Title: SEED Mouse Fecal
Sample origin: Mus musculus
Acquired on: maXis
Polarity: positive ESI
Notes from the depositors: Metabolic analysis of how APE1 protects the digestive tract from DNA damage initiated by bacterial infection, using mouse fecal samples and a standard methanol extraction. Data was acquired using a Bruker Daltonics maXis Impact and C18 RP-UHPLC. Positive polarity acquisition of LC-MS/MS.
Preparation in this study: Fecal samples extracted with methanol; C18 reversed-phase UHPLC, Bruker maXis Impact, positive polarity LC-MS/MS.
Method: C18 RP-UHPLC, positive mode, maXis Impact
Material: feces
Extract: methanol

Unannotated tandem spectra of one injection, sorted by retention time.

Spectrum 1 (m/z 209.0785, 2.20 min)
116.050 18
134.061 14
144.045 32
145.047 5
148.039 5
162.056 100
163.060 14

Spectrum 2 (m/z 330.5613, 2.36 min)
144.045 5
162.055 100
163.059 11
174.023 5
190.050 5
192.033 5
202.018 12
220.030 10
238.038 9
246.008 21
256.048 6
264.019 21
282.029 21

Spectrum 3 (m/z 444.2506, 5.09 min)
122.061 19
124.077 7
138.092 100
139.095 12
140.108 20
207.151 21
235.147 7
251.177 46
252.179 9
253.191 6
279.171 10
429.234 7
444.251 17

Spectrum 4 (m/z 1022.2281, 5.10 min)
337.254 9
355.265 72
356.268 18
373.275 100
374.279 26
391.286 66
392.289 17
817.583 5

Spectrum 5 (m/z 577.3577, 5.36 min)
330.098 2
450.156 4
505.337 38
506.339 12
577.356 100

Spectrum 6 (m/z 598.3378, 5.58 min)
146.062 14
162.056 100
163.059 13
174.057 5
180.104 8
190.051 37
191.056 4
192.067 9
208.061 52
209.076 9
335.226 4
355.264 7
371.259 8
555.265 7

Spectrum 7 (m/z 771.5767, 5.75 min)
293.248 17
309.259 48
310.262 15
325.253 17
337.254 23
343.265 94
344.267 24
355.265 83
356.266 25
357.279 45
373.275 100
374.278 36
391.284 46
392.290 18

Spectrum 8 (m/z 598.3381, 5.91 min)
162.056 100
163.059 11
190.051 44
191.054 6
208.061 78
209.064 9
245.154 4
355.264 58
356.268 16

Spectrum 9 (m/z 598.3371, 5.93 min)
162.056 100
163.059 11
190.050 45
191.055 6
208.061 70
209.065 6
355.264 52
356.267 14

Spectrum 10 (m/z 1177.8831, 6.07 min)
339.269 8
357.280 100
358.283 33
359.286 4
375.290 23
376.294 6
785.592 18
786.595 9

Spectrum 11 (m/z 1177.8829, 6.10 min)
339.269 7
357.280 100
358.283 27
375.291 14
785.593 7

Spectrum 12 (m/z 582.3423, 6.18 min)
146.061 100
147.064 9
174.055 72
175.059 10
192.066 81
193.069 12
245.153 5
355.264 66
356.268 19

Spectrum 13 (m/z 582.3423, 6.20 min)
146.061 100
147.064 11
174.056 62
175.058 7
192.066 83
193.069 10
245.154 5
337.253 4
355.264 68
356.266 18

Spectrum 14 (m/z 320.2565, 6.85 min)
79.054 17
81.071 12
83.087 8
91.054 6
93.071 15
95.087 12
107.086 10
109.102 8
121.102 7
123.082 8
131.086 7
145.102 6
203.104 6
320.257 100

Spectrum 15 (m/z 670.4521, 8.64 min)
117.091 2
123.042 6
181.083 3
195.101 3
197.079 2
209.078 2
223.094 2
237.108 2
295.153 3
329.153 3
389.245 2
447.291 4
505.332 3
670.452 100

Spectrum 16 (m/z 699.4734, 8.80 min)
117.092 2
123.041 4
137.057 2
175.134 2
197.078 2
209.078 2
237.108 2
255.118 1
267.120 2
329.156 2
389.246 2
447.293 2
505.332 2
699.472 100

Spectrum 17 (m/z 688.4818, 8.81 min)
117.092 66
123.042 49
137.058 35
175.133 57
181.083 44
209.079 30
233.172 37
255.119 40
389.252 81
447.290 100
505.331 68
563.372 73
621.419 34
679.455 35

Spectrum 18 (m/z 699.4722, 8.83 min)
117.091 3
123.042 3
137.056 2
157.123 1
193.085 1
195.098 2
197.078 2
209.078 2
331.207 1
389.251 2
447.289 3
505.332 2
563.375 2
699.472 100

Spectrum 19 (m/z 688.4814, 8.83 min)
117.092 69
123.042 57
137.057 45
175.132 64
195.099 36
313.198 41
329.155 46
331.208 47
389.248 100
447.293 100
505.332 78
563.378 57
621.417 53
679.455 36

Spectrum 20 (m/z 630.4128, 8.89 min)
117.091 7
123.042 18
137.058 12
181.083 10
183.064 9
195.100 7
197.077 9
209.078 8
237.108 8
253.104 7
255.120 9
325.160 8
329.154 20
630.411 100

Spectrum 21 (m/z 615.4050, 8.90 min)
123.042 14
137.056 6
181.084 11
193.083 6
195.101 7
197.078 12
209.078 8
237.109 6
253.103 6
255.120 5
295.153 6
313.159 8
329.155 13
615.399 100

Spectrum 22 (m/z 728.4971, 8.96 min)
115.076 2
117.091 4
123.042 4
137.058 2
175.134 3
181.083 2
197.079 2
237.110 2
329.158 2
389.250 2
447.291 2
505.332 2
679.449 2
728.492 100

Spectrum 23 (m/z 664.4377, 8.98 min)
117.091 4
123.042 5
123.081 4
137.058 3
181.084 3
193.084 5
195.099 4
197.078 6
209.079 5
237.113 3
255.120 6
295.153 3
329.155 5
664.431 100

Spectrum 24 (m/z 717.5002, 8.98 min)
117.091 67
175.132 51
233.174 29
313.198 25
331.207 29
371.237 30
389.249 83
447.292 100
448.292 21
505.330 81
563.374 71
564.379 27
621.415 55
679.455 43

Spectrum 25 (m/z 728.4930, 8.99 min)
117.092 2
123.043 2
175.132 2
197.080 1
233.173 1
237.108 1
329.159 1
389.249 2
447.289 2
505.330 2
563.376 2
621.420 1
679.455 1
728.492 100

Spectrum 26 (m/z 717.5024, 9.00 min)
117.091 88
123.042 26
157.122 29
175.132 66
233.174 40
313.198 33
331.208 31
389.250 90
447.291 100
448.292 28
505.334 73
563.372 82
621.417 61
679.457 51

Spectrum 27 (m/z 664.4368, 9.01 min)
99.081 4
117.091 4
123.041 9
137.057 7
181.083 4
195.100 6
197.078 4
209.079 4
237.110 5
251.126 4
255.120 4
329.155 7
341.151 4
664.429 100

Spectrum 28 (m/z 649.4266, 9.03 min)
89.062 3
99.080 4
123.041 6
133.085 3
137.057 6
181.082 5
193.084 5
195.098 4
197.077 5
237.109 4
255.119 4
329.155 7
341.157 5
649.422 100

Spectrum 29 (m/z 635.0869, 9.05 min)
117.091 5
123.042 8
137.056 4
181.085 4
193.085 4
209.079 5
255.119 4
329.156 6
389.242 3
393.209 3
632.159 4
632.651 3
633.474 3
635.080 100

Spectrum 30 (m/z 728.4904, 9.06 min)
117.091 5
123.041 8
137.059 5
181.086 4
193.082 5
195.099 4
197.079 5
209.077 4
211.092 4
237.109 3
295.155 4
369.189 3
726.788 6
728.487 100

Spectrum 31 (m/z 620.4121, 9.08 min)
289.942 5
331.953 13
351.960 8
393.969 20
413.975 14
415.970 15
455.987 21
457.982 6
475.992 24
477.988 38
540.003 100
541.006 9
558.015 32
620.406 49

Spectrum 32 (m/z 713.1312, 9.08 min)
115.076 3
117.091 3
123.043 4
133.086 4
137.058 3
175.134 2
181.084 3
195.100 3
197.076 2
209.079 2
223.095 2
329.156 2
711.431 2
713.130 100

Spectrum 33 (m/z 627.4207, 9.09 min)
117.091 26
123.042 55
137.057 32
181.083 33
193.084 22
195.099 27
197.077 27
209.079 23
237.107 19
251.122 21
255.118 26
447.291 22
542.001 22
624.029 100

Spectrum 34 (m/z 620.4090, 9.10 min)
331.952 10
351.956 9
353.955 5
393.968 25
413.975 17
415.972 15
455.986 20
457.983 7
475.991 22
477.986 35
540.004 100
541.006 11
558.013 32
620.405 46

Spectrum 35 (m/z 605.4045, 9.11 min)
117.090 5
123.042 7
133.086 3
175.133 3
193.081 3
197.079 7
329.154 4
345.151 3
447.290 4
595.365 3
602.480 3
603.383 3
603.472 4
605.396 100

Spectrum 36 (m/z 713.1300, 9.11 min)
115.075 4
117.089 5
123.041 9
137.057 5
181.082 4
195.098 4
197.079 6
237.109 5
255.120 4
323.145 3
325.163 4
329.158 5
353.193 4
713.126 100

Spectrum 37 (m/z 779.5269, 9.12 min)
117.090 2
123.042 2
175.132 2
181.084 1
197.078 2
403.194 1
447.292 2
505.339 1
621.415 1
776.166 2
776.505 5
776.841 3
777.175 1
779.526 100

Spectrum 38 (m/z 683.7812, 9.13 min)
117.091 4
123.041 8
123.079 2
137.057 3
175.132 3
177.114 3
181.083 3
197.077 3
209.080 2
237.109 3
253.103 2
295.153 3
329.155 2
683.778 100

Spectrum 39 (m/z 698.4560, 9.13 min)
117.090 4
123.041 8
133.085 3
137.058 4
157.121 3
181.084 4
195.100 3
197.077 3
209.078 3
223.094 3
237.109 3
255.118 3
323.142 3
698.454 100

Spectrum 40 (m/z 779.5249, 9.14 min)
117.090 3
123.041 3
175.133 2
197.077 2
237.108 2
389.249 2
447.290 2
505.334 2
776.165 24
776.500 30
776.835 22
777.169 12
777.509 5
779.525 100

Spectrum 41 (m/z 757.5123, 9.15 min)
115.076 1
117.091 2
123.042 1
157.119 1
175.131 2
186.123 1
197.078 1
389.248 2
447.292 2
505.333 2
563.372 2
621.411 2
698.449 1
757.511 100

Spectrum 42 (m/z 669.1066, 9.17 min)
87.044 2
123.041 6
137.057 3
175.133 3
177.110 2
181.085 3
193.082 2
197.078 3
209.079 3
237.109 5
255.118 3
329.155 3
369.188 2
669.103 100

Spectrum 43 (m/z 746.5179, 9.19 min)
115.076 35
117.091 83
157.121 37
175.132 60
186.122 27
233.174 34
331.206 29
389.247 71
447.288 100
505.329 84
563.370 66
621.412 72
679.452 44
737.498 32

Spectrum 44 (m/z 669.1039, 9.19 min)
87.044 3
117.092 4
123.041 4
133.085 3
137.056 3
175.132 3
181.083 4
193.081 3
195.096 2
237.108 2
253.104 3
295.147 3
329.155 4
669.100 100

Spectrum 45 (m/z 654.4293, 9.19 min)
117.091 5
123.041 4
133.085 3
175.132 2
181.082 5
197.080 2
209.076 2
237.106 2
255.119 3
295.149 3
349.195 2
405.243 2
435.251 2
654.425 100

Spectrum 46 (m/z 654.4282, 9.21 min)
89.060 2
117.091 4
123.040 4
137.057 2
181.083 2
195.097 3
209.076 3
223.092 2
251.126 2
255.118 2
329.154 3
447.283 2
563.367 2
654.423 100

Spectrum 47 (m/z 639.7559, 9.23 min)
87.045 2
99.081 2
117.091 4
123.041 7
123.081 3
137.057 4
175.131 3
197.076 2
209.077 4
223.092 2
235.127 2
237.108 3
349.185 2
639.748 100

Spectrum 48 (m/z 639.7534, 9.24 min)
117.090 4
123.041 5
123.116 3
133.085 2
137.058 4
157.121 3
175.133 2
181.081 3
197.076 2
209.077 2
255.117 2
325.158 2
329.155 2
639.748 100

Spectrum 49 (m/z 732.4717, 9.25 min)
117.089 2
123.040 4
133.084 3
137.057 2
175.130 3
195.096 2
197.077 3
209.077 3
235.130 2
237.109 2
255.117 3
269.133 2
329.154 2
732.471 100

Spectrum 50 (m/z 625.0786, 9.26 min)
477.982 5
539.998 13
622.019 100
623.022 19
625.072 10

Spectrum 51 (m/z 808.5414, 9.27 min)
99.079 1
115.074 1
117.090 2
123.041 2
137.056 1
175.130 2
197.075 1
389.245 1
447.287 1
505.326 1
549.355 1
607.397 2
621.411 1
808.539 100

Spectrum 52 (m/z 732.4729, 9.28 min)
117.091 3
123.041 6
133.085 3
137.057 4
181.081 4
195.098 4
197.075 6
211.092 3
237.107 4
255.119 4
329.153 3
554.507 3
729.520 3
732.470 100

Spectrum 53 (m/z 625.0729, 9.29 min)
477.981 5
539.998 14
558.007 5
622.018 100
623.020 18
625.070 13

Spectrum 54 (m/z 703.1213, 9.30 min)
117.090 2
123.041 2
123.079 2
133.084 2
137.056 3
157.120 2
177.110 2
181.081 2
197.074 2
209.075 3
255.119 2
329.152 2
701.516 2
703.117 100

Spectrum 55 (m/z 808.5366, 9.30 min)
117.089 2
123.040 1
157.120 1
175.131 1
181.081 1
197.075 1
375.229 1
389.242 1
447.288 2
505.328 1
563.370 1
621.404 1
679.446 1
808.537 100

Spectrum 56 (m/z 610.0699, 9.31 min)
117.089 99
123.040 100
137.055 66
175.130 60
195.097 62
197.075 74
209.076 68
319.169 67
377.207 62
389.244 74
435.249 72
447.285 60
505.322 71
563.370 77

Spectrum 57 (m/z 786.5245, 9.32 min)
117.090 2
157.119 1
175.130 2
186.120 1
233.171 1
389.243 2
447.286 2
505.327 2
563.368 2
621.406 1
679.445 1
783.524 1
783.856 1
786.523 100

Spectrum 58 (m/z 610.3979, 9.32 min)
115.074 2
117.090 4
123.041 5
157.119 2
175.130 3
195.096 2
235.127 2
251.123 2
255.114 2
389.241 2
447.287 4
505.325 2
563.362 2
610.394 100

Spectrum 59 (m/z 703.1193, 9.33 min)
99.079 2
117.088 2
123.039 5
133.084 3
137.054 2
157.120 2
175.130 2
195.097 2
197.074 2
209.074 2
255.118 2
329.149 2
701.532 2
703.116 100

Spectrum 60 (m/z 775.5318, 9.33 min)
117.090 69
157.120 40
175.130 72
186.121 31
233.170 41
313.193 27
331.201 33
389.244 87
447.285 100
505.325 92
563.364 76
621.408 71
679.447 68
737.489 47

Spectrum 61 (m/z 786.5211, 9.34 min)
99.080 1
117.089 2
175.129 1
389.243 2
447.284 2
505.323 2
563.366 1
621.403 1
679.445 1
737.486 1
783.516 1
783.854 1
784.188 1
786.521 100

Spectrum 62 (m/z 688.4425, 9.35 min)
108.084 2
115.073 3
117.090 2
123.039 4
137.056 2
157.120 2
177.108 2
181.082 2
197.072 2
237.105 2
255.114 3
329.150 3
685.520 2
688.440 100

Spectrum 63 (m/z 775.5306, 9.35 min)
117.089 94
157.101 25
157.118 25
175.130 62
233.171 39
331.204 30
389.243 81
447.284 100
505.323 95
563.364 77
621.404 66
679.445 52
680.451 25
737.486 41

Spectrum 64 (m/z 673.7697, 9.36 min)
117.090 4
123.040 3
133.084 2
137.055 2
175.128 2
181.081 2
195.094 2
197.073 2
209.075 2
237.105 2
329.151 2
671.915 2
672.165 4
673.764 100

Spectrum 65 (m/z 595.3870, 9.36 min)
99.078 2
115.074 2
117.089 3
123.040 5
175.129 3
181.081 5
195.095 3
197.076 2
347.197 2
389.240 2
447.282 4
505.326 2
593.289 2
595.382 100

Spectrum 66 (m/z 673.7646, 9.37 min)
117.088 3
123.039 3
133.083 2
157.119 2
175.129 3
177.108 2
181.082 2
197.074 2
237.104 2
329.147 2
369.180 2
671.909 2
672.165 4
673.761 100

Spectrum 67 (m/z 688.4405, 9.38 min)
99.078 2
117.089 2
123.039 4
137.055 2
175.128 2
181.081 2
197.074 3
237.104 2
251.121 2
255.114 3
329.148 3
389.239 2
505.320 2
688.436 100

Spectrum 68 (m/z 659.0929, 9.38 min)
87.043 2
115.073 2
117.089 3
123.039 2
133.085 2
137.054 2
157.119 2
175.129 3
181.081 2
197.075 2
209.074 2
329.146 3
657.486 2
659.086 100

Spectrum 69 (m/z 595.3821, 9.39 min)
117.090 4
123.039 5
123.077 3
137.056 3
181.081 4
193.077 4
197.071 3
221.107 3
223.089 4
237.104 7
295.144 3
337.155 3
389.243 4
595.382 100

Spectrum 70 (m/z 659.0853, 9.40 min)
87.043 2
99.077 2
115.072 2
117.088 4
123.038 4
133.083 2
175.128 2
181.079 2
195.094 2
197.073 2
209.071 2
329.145 2
389.239 2
659.081 100

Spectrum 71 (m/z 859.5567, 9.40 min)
117.089 2
157.117 1
175.128 2
233.167 1
361.209 1
389.240 1
447.276 1
505.320 1
563.361 1
593.371 1
651.406 1
709.447 2
767.486 1
859.555 100

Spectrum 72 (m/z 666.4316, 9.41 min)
115.072 55
117.088 68
123.038 100
133.083 70
193.078 48
209.072 47
255.114 54
341.009 50
359.020 66
389.238 70
418.243 52
447.268 64
505.315 76
563.351 54

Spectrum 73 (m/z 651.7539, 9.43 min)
115.072 39
117.087 100
123.037 48
133.082 57
181.077 55
237.102 36
363.191 38
389.236 46
425.246 39
447.275 69
454.263 46
505.317 41
649.895 84
650.143 82

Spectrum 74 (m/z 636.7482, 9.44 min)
97.062 56
117.087 99
123.038 97
133.082 55
137.054 66
175.127 72
177.105 50
255.113 66
329.146 100
389.239 51
432.253 70
447.278 66
461.276 65
505.316 53

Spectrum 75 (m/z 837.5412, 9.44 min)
117.087 2
175.127 2
233.166 1
389.240 1
447.277 1
505.315 1
549.339 1
563.356 1
607.378 1
621.394 1
665.418 1
723.459 1
781.490 1
837.540 100

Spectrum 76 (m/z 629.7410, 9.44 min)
108.083 35
115.071 38
117.088 41
123.037 44
133.082 35
137.054 41
175.126 43
197.072 35
255.112 42
329.146 46
435.243 36
505.323 39
627.879 66
628.131 100

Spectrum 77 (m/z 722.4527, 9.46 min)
115.072 1
117.088 2
123.037 2
133.081 2
137.052 2
157.115 1
175.127 2
181.076 1
197.072 1
255.110 2
329.147 1
387.183 1
719.434 1
722.449 100

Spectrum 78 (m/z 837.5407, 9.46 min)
117.087 2
175.128 1
375.222 1
389.237 1
447.276 1
491.298 1
505.317 1
549.341 1
563.355 1
607.380 1
621.393 1
665.421 1
723.465 1
837.539 100

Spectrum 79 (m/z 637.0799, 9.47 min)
117.088 81
123.038 76
133.082 55
175.127 78
197.072 51
319.162 52
329.144 64
389.236 100
403.233 56
432.256 64
438.268 60
447.277 96
461.273 51
505.317 65

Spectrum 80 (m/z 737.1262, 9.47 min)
99.078 2
115.072 2
117.087 2
123.038 3
137.053 2
175.127 2
181.077 2
193.078 1
197.071 2
211.088 2
271.109 1
385.166 1
403.180 2
737.124 100

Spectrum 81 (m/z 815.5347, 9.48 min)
115.073 1
117.088 2
157.100 1
157.118 1
175.129 1
233.169 1
389.238 2
447.279 2
505.320 2
563.361 2
621.400 1
679.439 1
737.479 1
815.533 100

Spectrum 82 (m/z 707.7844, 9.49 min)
89.057 1
115.073 1
117.089 1
123.039 2
133.083 2
157.120 1
175.128 1
197.074 1
255.116 2
329.146 1
369.179 1
405.230 1
449.260 1
707.781 100

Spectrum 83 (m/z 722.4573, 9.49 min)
99.078 2
115.074 1
117.087 2
123.038 1
133.082 2
137.054 1
175.128 2
195.094 1
197.073 2
255.116 1
329.144 2
607.380 1
707.784 1
722.455 100

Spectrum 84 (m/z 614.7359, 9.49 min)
117.088 100
123.038 83
137.053 54
157.118 63
175.128 48
181.080 69
209.073 44
237.104 52
255.114 49
329.147 59
389.239 53
391.217 51
447.278 85
505.314 52

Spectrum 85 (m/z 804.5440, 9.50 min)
117.088 67
175.128 53
233.169 30
389.240 60
447.280 88
505.320 69
563.361 63
621.400 67
679.437 49
737.479 44
800.499 34
800.836 100
801.170 67
801.505 34

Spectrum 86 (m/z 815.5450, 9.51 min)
115.073 1
117.089 1
157.119 1
175.131 1
186.121 1
389.246 2
447.286 2
505.326 1
563.367 2
621.410 1
679.450 1
737.489 1
795.531 1
815.544 100

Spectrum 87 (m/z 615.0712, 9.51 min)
87.045 2
115.074 2
117.089 3
123.040 3
175.130 2
181.081 3
197.074 2
329.151 2
389.246 3
391.224 2
447.286 3
505.326 3
563.364 2
615.066 100

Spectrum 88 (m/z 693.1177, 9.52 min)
97.064 1
99.079 1
108.085 1
115.073 2
117.089 2
123.040 2
133.084 2
137.057 1
157.122 1
175.131 2
197.075 2
237.107 1
361.215 1
693.114 100

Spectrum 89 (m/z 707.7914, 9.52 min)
99.080 1
117.090 3
123.040 2
133.086 1
137.056 1
175.131 2
181.081 1
195.097 1
197.075 2
255.118 1
447.280 1
705.452 1
705.968 1
707.789 100

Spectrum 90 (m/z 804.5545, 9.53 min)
117.090 58
175.130 38
389.245 53
447.286 71
505.327 58
563.367 53
621.407 48
679.447 49
737.488 37
800.513 35
800.845 100
801.182 79
801.515 39
802.870 36

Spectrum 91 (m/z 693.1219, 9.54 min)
89.060 1
99.081 2
115.074 1
117.091 3
123.041 1
133.085 2
137.056 1
175.132 2
197.077 1
329.150 1
407.221 1
447.291 1
683.409 1
693.119 100
